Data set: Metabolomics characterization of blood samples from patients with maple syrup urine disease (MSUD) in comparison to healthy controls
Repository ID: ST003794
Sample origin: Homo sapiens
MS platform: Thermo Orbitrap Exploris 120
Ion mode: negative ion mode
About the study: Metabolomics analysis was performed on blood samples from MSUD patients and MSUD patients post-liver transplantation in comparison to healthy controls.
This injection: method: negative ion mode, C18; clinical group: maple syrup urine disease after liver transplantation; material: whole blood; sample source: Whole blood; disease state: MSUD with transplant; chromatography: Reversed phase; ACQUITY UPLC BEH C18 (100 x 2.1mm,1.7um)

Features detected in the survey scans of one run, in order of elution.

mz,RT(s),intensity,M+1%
411.3479,153,9.6e4,-
871.6182,153,8.9e4,-
171.0278,153,7.9e4,-
828.6120,153,7.9e4,-
803.4907,153,7.4e4,-
341.3061,153,6.9e4,-
223.0200,153,6.4e4,-
727.6103,153,6.1e4,-
486.3802,154,3.7e5,-
596.3342,154,2.4e5,47
327.2542,154,2.3e5,30
559.4711,154,2.2e5,41
349.2361,154,1.8e5,-
425.3638,154,1.8e5,-
258.2402,154,1.6e5,-
573.4526,154,1.1e5,-
168.9894,154,1.0e5,-
109.0156,154,8.7e4,-
173.0456,154,8.3e4,-
173.0819,154,7.6e4,-
142.9249,154,6.7e4,-
343.2661,154,4.6e5,-
389.2906,154,3.8e5,37
386.2769,154,3.5e5,25
342.2698,154,1.2e5,-
611.5257,154,1.1e5,-
218.9581,154,1.0e5,-
401.2897,154,9.8e4,-
702.5970,154,8.3e4,-
142.9752,154,8.2e4,-
256.2482,154,8.2e4,-
739.5116,154,7.5e4,-
775.5478,154,5.6e5,-
137.0356,154,2.0e5,-
866.5831,154,1.6e5,-
762.5414,154,1.4e5,-
775.5965,154,1.3e5,-
458.2085,154,1.2e5,-
614.5263,154,9.9e4,-
396.2182,154,9.6e4,-
203.0866,154,8.8e4,-
681.5789,154,6.5e4,-
725.5326,154,6.1e4,-
826.4883,154,6.0e4,-
104.0208,154,6.2e5,-
768.5456,154,4.7e5,-
375.2737,154,1.9e5,-
715.5673,154,1.8e5,-
810.4925,154,1.4e5,55
134.0347,154,1.3e5,-
450.2991,154,1.0e5,-
800.5444,154,9.8e4,-
255.2552,154,9.6e4,-
311.9816,154,7.3e4,-
117.0207,154,6.6e4,-
849.5456,154,6.5e4,-
746.5536,155,1.8e5,-
129.0557,155,9.9e4,-
585.5100,155,7.8e4,-
610.3724,155,6.3e4,-
99.9257,155,5.2e4,-
812.5087,155,1.7e5,-
256.2294,155,1.6e5,-
778.5966,155,1.6e5,-
187.0612,155,6.4e4,-
805.6175,155,4.9e4,-
585.3523,155,2.4e5,32
664.3810,155,2.0e5,33
508.3403,155,1.2e5,-
708.5979,155,1.1e5,-
558.3333,155,8.1e4,-
341.1089,155,7.3e4,-
168.0302,155,6.7e4,-
861.6040,155,6.6e4,-
808.5128,155,5.4e4,-
114.9493,155,5.2e4,-
78.9188,155,7.4e5,-
202.0384,155,2.7e5,-
281.2627,155,1.3e5,-
909.5498,155,8.4e4,-
493.3541,155,8.3e4,-
359.2646,155,7.1e4,-
789.5271,155,5.4e4,-
894.6238,155,4.6e4,-
123.0186,155,4.6e4,-
281.2591,156,2.9e5,-
242.1762,156,1.7e5,-
875.5118,156,1.0e5,-
495.4057,156,1.0e5,-
650.3658,156,9.7e4,-
608.3938,156,9.5e4,-
690.6043,156,9.1e4,-
492.3622,156,8.5e4,-
654.3083,156,7.8e4,-
156.9446,156,7.1e4,-
204.0855,156,6.7e4,-
85.2830,156,4.5e4,-
562.3124,156,1.1e5,-
246.0454,156,5.8e4,-
561.4889,156,5.7e4,-
780.5184,156,5.4e4,-
116.0717,156,5.1e4,-
143.9915,156,1.2e5,-
522.3227,156,1.1e5,-
712.4923,156,7.7e4,-
239.0674,156,5.6e4,-
875.5365,156,5.0e4,-
166.9937,156,3.1e5,-
874.5080,156,1.8e5,-
813.5118,156,9.6e4,-
236.9771,156,7.6e4,-
185.1183,156,5.8e4,-
726.5443,156,5.6e4,-
423.3845,156,5.4e4,-
501.3951,156,4.8e4,-
521.4209,156,4.4e4,-
786.4927,157,1.3e5,-
506.3254,157,9.0e4,-
329.2699,157,5.7e4,-
381.3375,157,5.4e4,-
431.1395,157,5.1e4,-
199.0976,157,4.6e4,-
769.5477,157,9.4e4,-
451.3430,157,6.6e4,-
794.5697,157,6.4e4,-
854.5183,157,6.3e4,-
583.4369,157,4.7e4,-
739.5119,157,4.5e4,-
185.0455,157,4.5e4,-
255.2579,157,4.1e4,-
788.5238,157,7.5e4,-
679.3171,157,7.3e4,-
355.2854,157,6.4e4,-
256.2452,157,6.3e4,-
856.4983,157,5.2e4,-
102.9379,157,5.0e4,-
856.6013,157,4.6e4,-
750.5095,157,4.4e4,-
762.5082,158,4.7e5,48
333.2800,158,2.1e5,25
177.0383,158,6.7e4,-
121.0314,158,4.9e4,-
239.1288,158,4.2e4,-
361.2960,158,1.3e5,-
635.0733,158,1.0e5,-
433.3328,158,7.9e4,-
606.3778,158,5.9e4,-
316.9790,158,5.4e4,-
482.2544,158,5.4e4,-
119.0238,158,5.1e4,-
117.0207,158,5.1e4,-
742.5032,158,4.5e4,-
716.5705,158,7.7e4,-
506.3360,158,7.1e4,-
403.3057,158,4.5e4,-
241.1809,158,4.1e4,-
787.4961,158,7.9e4,-
297.2800,159,3.5e5,26
174.0020,159,6.9e4,-
746.5129,159,5.6e4,-
104.0208,159,6.5e5,-
505.3325,159,1.6e5,-
131.9476,159,4.6e4,-
343.2854,159,7.1e4,-
594.3779,159,5.0e4,-
351.2516,159,4.4e4,-
169.0870,159,4.3e4,-
359.2956,159,1.9e5,-
277.1809,159,6.1e4,-
861.6056,159,5.7e4,-
822.6070,159,4.9e4,-
583.4371,159,4.6e4,-
721.5737,160,5.3e4,-
658.4901,160,4.4e4,-
221.9580,160,8.3e4,-
441.2499,160,7.0e4,-
859.5159,160,6.1e4,-
495.3693,160,5.5e4,-
441.3951,160,4.5e4,-
771.5011,160,4.3e4,-
168.0302,160,4.3e4,-
296.2677,160,8.7e4,-
678.6043,160,8.1e4,-
887.5828,160,5.5e4,-
782.5336,160,5.5e4,-
595.4947,161,2.9e5,43
692.6197,161,5.7e4,-
450.3155,161,5.4e4,-
360.2991,161,4.3e4,-
381.2286,161,4.2e4,-
479.3743,161,2.1e5,32
861.5018,161,1.2e5,57
863.5653,161,7.5e4,-
247.0417,161,6.1e4,-
317.9769,161,4.1e4,-
346.1772,161,6.6e5,22
845.5071,161,3.3e5,58
718.5992,161,1.0e5,-
341.3061,161,4.8e4,-
112.9993,161,4.6e4,-
788.5065,161,4.1e4,-
826.5600,161,4.1e4,-
90.9552,161,3.3e5,-
822.5693,161,1.5e5,-
455.3380,161,5.9e4,-
891.5240,161,4.6e4,-
104.0208,162,5.2e5,-
888.6893,162,1.6e5,-
205.0140,162,6.9e4,-
832.5476,162,6.0e4,-
701.5350,162,4.5e4,-
900.5949,162,2.8e5,-
165.0408,162,1.3e5,-
103.0401,162,4.8e4,-
288.9943,162,4.1e4,-
151.0227,162,6.3e4,-
590.3830,162,4.8e4,-
159.1027,162,4.2e4,-
821.5662,163,3.7e5,-
886.5790,163,1.2e5,-
890.5217,163,5.7e4,-
89.3979,163,5.6e4,-
295.2643,163,3.7e5,-
768.4823,163,5.2e4,-
889.6924,163,4.5e4,-
204.0176,163,4.1e4,-
90.9552,163,3.8e5,-
720.4979,163,6.7e4,-
823.5721,163,5.1e4,-
860.5284,163,4.8e4,-
719.6025,163,4.3e4,-
794.5475,164,1.3e5,62
802.5972,164,4.2e4,-
91.0667,164,1.5e5,-
171.0299,164,4.4e4,-
887.6859,164,2.4e5,-
555.4418,164,5.2e4,-
219.0295,164,5.1e4,-
401.1302,164,4.2e4,-
835.5326,164,4.4e5,31
397.3687,164,8.4e4,-
873.6699,164,4.5e4,-
80.9168,165,7.0e5,-
901.5982,165,1.5e5,-
698.4850,165,4.8e4,-
884.5289,165,4.7e4,-
386.3277,165,1.3e5,-
803.5632,165,8.2e4,-
780.5829,165,6.9e4,-
645.4502,165,6.0e4,-
435.3148,165,5.6e4,-
117.0557,165,4.2e4,-
568.3985,165,7.6e4,-
187.0612,165,5.3e4,-
807.5852,165,5.1e4,-
591.3900,165,4.9e4,-
369.3010,165,1.4e5,-
818.5508,165,5.0e4,-
821.6009,166,2.4e5,-
818.5404,166,5.4e4,-
618.4140,166,4.9e4,-
849.5687,166,1.4e5,-
744.5534,166,1.2e5,-
171.0299,166,5.2e4,-
577.4148,166,4.9e4,-
164.0452,166,4.8e4,-
818.6319,166,4.4e4,-
393.3739,166,1.2e5,36
794.4978,166,9.8e4,-
575.4682,166,6.5e4,-
477.3586,166,4.9e4,-
415.3218,166,4.6e4,-
78.9189,166,7.4e5,-
793.5796,166,4.1e5,-
594.5106,166,1.5e5,-
435.3481,166,1.0e5,-
466.3301,166,8.4e4,-
753.5528,166,5.2e4,-
383.3169,166,4.6e4,-
128.0353,167,1.5e5,-
159.0663,167,5.7e4,-
756.5182,167,5.3e4,-
219.0295,167,4.6e4,-
828.5754,167,4.1e4,-
672.4692,167,2.7e5,-
217.0504,167,1.1e5,-
201.0420,167,8.1e4,-
255.2249,167,7.5e4,-
795.5012,167,6.7e4,-
68.9957,167,5.4e4,-
568.4948,167,1.5e5,-
858.5139,167,1.4e5,-
284.2562,167,1.3e5,-
539.5047,167,1.3e5,-
745.5552,167,1.3e5,-
770.5686,167,1.1e5,-
122.0234,167,8.6e4,-
615.5389,167,7.5e4,-
679.6076,167,5.3e4,-
597.4850,167,5.1e4,-
203.0347,168,4.4e5,-
120.0316,168,3.7e5,-
629.5549,168,2.1e5,-
381.2411,168,1.8e5,-
885.6702,168,1.8e5,55
368.2418,168,1.6e5,-
460.2242,168,8.5e4,-
383.1896,168,7.9e4,-
216.0540,168,6.8e4,-
834.5508,168,4.7e4,-
572.3724,168,4.7e4,-
191.0711,168,4.3e4,-
150.0020,168,4.2e4,-
345.2818,168,7.5e5,19
388.2925,168,4.5e5,18
70.8163,168,3.5e5,-
367.3581,168,2.6e5,-
779.5803,168,2.5e5,-
344.2852,168,1.6e5,31
729.6256,168,9.3e4,60
820.5135,168,6.2e4,-
239.1289,168,5.5e4,-
869.6751,168,4.5e4,-
796.5463,168,4.4e4,-
856.6056,168,4.3e4,-
329.2698,168,4.2e5,22
848.5642,168,2.4e5,-
872.6945,168,2.3e5,-
351.2516,168,1.9e5,-
802.5594,168,1.9e5,-
605.4061,168,1.6e5,-
772.5133,168,1.4e5,-
343.2854,168,1.3e5,-
830.5191,168,9.3e4,-
402.3081,168,8.1e4,-
70.8156,168,8.0e4,-
540.5081,168,7.4e4,-
461.2217,168,6.9e4,-
218.9581,168,5.2e4,-
311.9816,168,4.6e4,-
917.5408,168,4.5e4,-
248.9734,168,4.1e4,-
753.5681,168,4.1e4,-
847.6257,168,6.3e5,-
310.2832,168,3.6e5,-
926.6105,168,2.1e5,-
459.2262,168,1.7e5,-
589.5177,168,1.1e5,-
221.0819,168,9.5e4,-
595.5138,168,7.1e4,-
71.0671,168,6.9e4,-
493.3542,168,5.8e4,-
226.1279,168,5.5e4,-
687.5790,168,5.0e4,-
255.1968,168,4.3e4,-
847.5828,169,2.8e5,-
630.5579,169,1.4e5,-
874.5805,169,1.0e5,-
840.5385,169,7.5e4,79
112.0516,169,6.0e4,-
159.1027,169,5.3e4,-
288.9944,169,4.7e4,-
202.0759,169,4.4e4,-
121.0394,169,4.1e4,-
671.4659,169,6.2e5,-
916.5681,169,6.3e4,-
916.5377,169,6.1e4,-
204.0855,169,6.0e4,-
447.2706,169,5.6e4,-
461.3638,169,5.0e4,-
159.0281,169,4.4e4,-
842.5550,169,4.3e4,-
848.6295,169,1.9e5,50
403.3050,169,1.5e5,-
214.0187,169,1.4e5,-
797.5167,169,1.2e5,-
553.3746,169,1.0e5,47
673.4722,169,8.9e4,-
743.5985,169,7.6e4,-
71.0138,169,7.6e4,-
642.4870,169,7.3e4,-
143.0212,169,5.9e4,-
641.5727,169,4.8e4,-
183.1027,169,4.5e4,-
283.2745,169,6.1e5,16
283.2723,169,5.8e5,17
417.3222,169,5.1e5,27
871.6910,169,3.6e5,-
335.2958,169,1.1e5,-
368.3615,169,7.7e4,-
387.2961,169,7.2e4,-
90.0277,169,7.1e4,-
773.5165,169,6.6e4,-
747.5009,169,5.3e4,-
171.1391,169,5.2e4,-
215.0925,169,4.3e4,-
778.5772,170,4.8e5,-
770.4978,170,1.8e5,44
196.0251,170,8.8e4,-
815.5272,170,8.8e4,-
